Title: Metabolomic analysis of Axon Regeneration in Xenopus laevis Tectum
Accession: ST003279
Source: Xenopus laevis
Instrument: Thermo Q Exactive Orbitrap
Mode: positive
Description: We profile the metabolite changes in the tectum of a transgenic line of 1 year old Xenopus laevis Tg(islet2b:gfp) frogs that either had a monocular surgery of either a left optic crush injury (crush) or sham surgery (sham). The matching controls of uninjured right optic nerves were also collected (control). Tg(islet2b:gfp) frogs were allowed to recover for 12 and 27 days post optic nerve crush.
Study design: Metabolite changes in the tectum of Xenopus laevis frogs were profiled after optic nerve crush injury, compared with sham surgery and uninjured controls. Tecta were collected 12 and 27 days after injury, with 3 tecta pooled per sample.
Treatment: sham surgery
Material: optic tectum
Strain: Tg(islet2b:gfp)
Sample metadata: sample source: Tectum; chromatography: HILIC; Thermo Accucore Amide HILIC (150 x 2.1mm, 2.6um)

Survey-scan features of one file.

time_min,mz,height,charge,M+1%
12.10,106.0458,3.5e4,-,-
12.10,81.0452,2.3e4,-,-
12.12,113.1073,2.7e5,1,7
12.12,86.0968,2.5e5,1,5
12.12,273.1663,2.2e5,1,12
12.12,203.1749,1.0e5,1,8
12.12,332.3300,1.0e5,1,25
12.12,298.3094,8.2e4,1,23
12.12,304.2988,8.2e4,1,25
12.12,208.0388,7.7e4,1,9
12.12,255.1558,7.2e4,1,17
12.12,215.1248,7.0e4,1,8
12.12,256.2990,6.6e4,1,22
12.12,118.1226,6.1e4,-,-
12.12,282.3146,6.0e4,-,-
12.12,217.1040,5.4e4,1,7
12.12,88.1124,4.4e4,-,-
12.12,336.2732,4.2e4,-,-
12.12,167.0124,3.7e4,-,-
12.12,300.3251,3.6e4,1,19
12.12,146.1172,3.5e4,1,9
12.12,250.2005,3.5e4,-,-
12.12,261.1300,3.1e4,-,-
12.12,227.0332,3.0e4,-,-
12.12,202.1796,3.0e4,-,-
12.12,222.1693,2.9e4,1,17
12.12,119.1178,2.7e4,-,-
12.12,103.0949,2.7e4,-,-
12.12,116.1070,2.4e4,-,-
12.12,305.1560,2.3e4,-,-
12.12,314.2008,2.2e4,-,-
12.12,153.1382,2.2e4,-,-
12.12,226.9508,2.1e4,-,-
12.12,114.0662,2.1e4,-,-
12.12,337.1452,2.0e4,-,-
12.12,251.1845,1.9e4,-,-
12.12,268.2109,1.8e4,-,-
12.12,155.1440,1.8e4,-,-
12.12,222.0543,1.7e4,-,-
12.12,120.1018,1.7e4,-,-
12.12,181.0279,1.7e4,-,-
12.12,318.2912,1.5e4,-,-
12.12,123.0790,1.5e4,-,-
12.22,113.1074,2.8e5,1,6
12.22,105.1105,2.6e5,1,2
12.22,79.9902,1.6e5,-,-
12.22,88.1125,1.1e5,1,3
12.22,111.0917,9.8e4,1,7
12.22,95.0607,8.0e4,-,-
12.22,106.0458,5.3e4,-,-
12.22,103.0949,5.2e4,-,-
12.22,97.0763,5.0e4,1,6
12.22,81.0452,4.0e4,-,-
12.22,104.1088,3.0e4,-,-
12.22,104.1091,2.9e4,-,-
12.22,123.0790,2.7e4,-,-
12.22,106.0864,2.0e4,-,-
12.22,90.0917,1.6e4,-,-
12.22,84.0642,1.4e4,-,-
12.31,102.0915,1.3e5,-,-
12.33,167.1538,2.4e5,-,-
12.33,304.2988,9.8e4,1,21
12.33,215.1248,6.0e4,-,-
12.33,255.1558,5.0e4,-,-
12.33,226.9508,2.3e4,-,-
12.33,119.1178,2.3e4,-,-
12.33,337.1453,1.6e4,-,-
12.33,257.3023,1.4e4,-,-
12.35,86.0968,1.8e5,-,-
12.35,83.0608,5.8e4,-,-
12.42,113.1073,4.1e5,1,6
12.42,273.1663,3.5e5,1,13
12.42,332.3300,2.5e5,1,25
12.42,79.9902,2.1e5,-,-
12.42,298.3095,2.1e5,1,17
12.42,304.2989,2.1e5,1,24
12.42,88.1124,1.9e5,1,6
12.42,203.1749,1.8e5,1,12
12.42,256.2990,1.8e5,1,18
12.42,313.1974,1.7e5,1,17
12.42,282.3146,1.6e5,1,21
12.42,102.1279,1.4e5,1,4
12.42,118.1226,1.4e5,1,7
12.42,111.0917,1.1e5,1,6
12.42,215.1248,1.1e5,1,11
12.42,144.9818,1.0e5,-,-
12.42,255.1559,9.8e4,1,10
12.42,217.1041,9.6e4,1,8
12.42,95.0606,8.9e4,-,-
12.42,146.1172,8.9e4,1,9
12.42,279.0924,8.3e4,1,21
12.42,300.3251,8.0e4,1,23
12.42,100.1123,7.9e4,1,8
12.42,308.2421,7.6e4,-,-
12.42,342.3355,7.3e4,1,22
12.42,352.1813,7.1e4,1,22
12.42,208.0388,6.7e4,-,-
12.42,360.3612,6.4e4,1,22
12.42,103.0949,6.3e4,-,-
12.42,336.2732,6.1e4,1,17
12.42,81.0452,5.7e4,-,-
12.42,125.1072,5.6e4,1,8
12.42,119.1178,5.2e4,-,-
12.42,97.0763,5.0e4,-,-
12.42,130.1588,4.9e4,1,10
12.42,155.1441,4.9e4,-,-
12.42,226.9508,4.8e4,-,-
12.42,114.0662,4.8e4,-,-
12.42,202.1796,4.8e4,1,11
12.42,116.1070,4.8e4,1,7
12.42,324.1501,4.7e4,1,26
12.42,261.1300,4.7e4,1,13
12.42,146.9799,4.3e4,-,-
12.42,305.1561,4.3e4,1,14
12.42,120.1018,4.1e4,-,-
12.42,263.0881,4.0e4,1,12
12.42,222.1693,4.0e4,1,15
12.42,87.1002,4.0e4,-,-
12.42,353.1441,3.9e4,1,21
12.42,576.4088,3.7e4,1,26
12.42,331.2079,3.7e4,1,17
12.42,167.0123,3.7e4,-,-
12.42,240.1798,3.6e4,1,16
12.42,123.0790,3.4e4,-,-
12.42,153.1382,3.4e4,-,-
12.42,139.1226,3.4e4,-,-
12.42,620.4348,3.3e4,1,29
12.42,268.2110,3.3e4,1,17
12.42,132.1017,3.1e4,-,-
12.42,158.1536,3.1e4,-,-
12.42,168.1572,3.1e4,-,-
12.42,318.2912,3.0e4,1,13
12.42,532.3826,3.0e4,1,22
12.42,251.1845,2.9e4,1,9
12.42,493.3120,2.8e4,1,29
12.42,227.0332,2.7e4,-,-
12.42,114.1277,2.7e4,-,-
12.42,90.0917,2.6e4,-,-
12.42,537.3381,2.6e4,1,35
12.42,349.1821,2.5e4,1,14
12.42,581.3642,2.5e4,-,-
12.42,344.2268,2.5e4,-,-
12.42,132.0029,2.5e4,-,-
12.42,296.2938,2.4e4,1,17
12.42,337.1453,2.4e4,-,-
12.42,87.0920,2.3e4,-,-
12.42,664.4609,2.2e4,1,40
12.42,597.3379,2.1e4,-,-
12.42,346.3093,2.1e4,1,22
12.42,449.2859,2.1e4,1,20
12.42,205.1905,2.1e4,-,-
12.42,300.2007,2.1e4,1,15
12.42,81.9882,2.0e4,-,-
12.42,121.0162,2.0e4,-,-
12.42,641.3640,2.0e4,1,27
12.42,294.9380,2.0e4,-,-
12.42,488.3564,1.9e4,1,33
12.42,708.4870,1.9e4,1,38
12.42,226.0114,1.8e4,-,-
12.42,212.1486,1.8e4,-,-
12.42,669.4162,1.8e4,1,30
12.42,106.1113,1.8e4,-,-
12.42,85.0764,1.8e4,-,-
12.42,150.1274,1.8e4,-,-
12.42,330.3144,1.7e4,-,-
12.42,388.2527,1.7e4,1,18
12.42,553.3119,1.7e4,1,40
12.42,141.1383,1.7e4,-,-
12.42,270.3146,1.6e4,-,-
12.42,271.1507,1.6e4,-,-
12.42,393.2081,1.6e4,1,19
12.42,158.9637,1.6e4,-,-
12.42,168.1127,1.6e4,-,-
12.42,312.2886,1.6e4,1,28
12.42,341.2651,1.6e4,-,-
12.42,277.1132,1.5e4,1,23
12.42,213.1091,1.5e4,-,-
12.42,138.1217,1.5e4,-,-
12.42,193.1331,1.5e4,-,-
12.42,122.0811,1.5e4,-,-
12.42,136.1118,1.4e4,-,-
12.42,132.0765,1.4e4,-,-
12.42,141.1019,1.4e4,-,-
12.42,365.1561,1.4e4,-,-
12.43,296.2422,5.4e4,1,16
12.43,250.2005,3.8e4,-,-
12.43,278.2317,2.2e4,-,-
12.49,144.9817,3.7e4,-,-
12.56,105.0424,1.1e5,-,-
12.56,144.9817,6.7e4,1,6
12.56,255.1558,3.8e4,-,-
12.56,208.0388,2.7e4,-,-
12.56,250.2005,2.6e4,-,-
12.56,283.3179,1.6e4,-,-
12.59,74.0969,3.1e5,-,-
12.63,86.0968,4.0e5,1,5
12.63,83.0608,1.6e5,1,5
12.63,79.9902,9.7e4,-,-
12.63,100.1123,4.5e4,-,-
12.63,106.0458,2.9e4,-,-
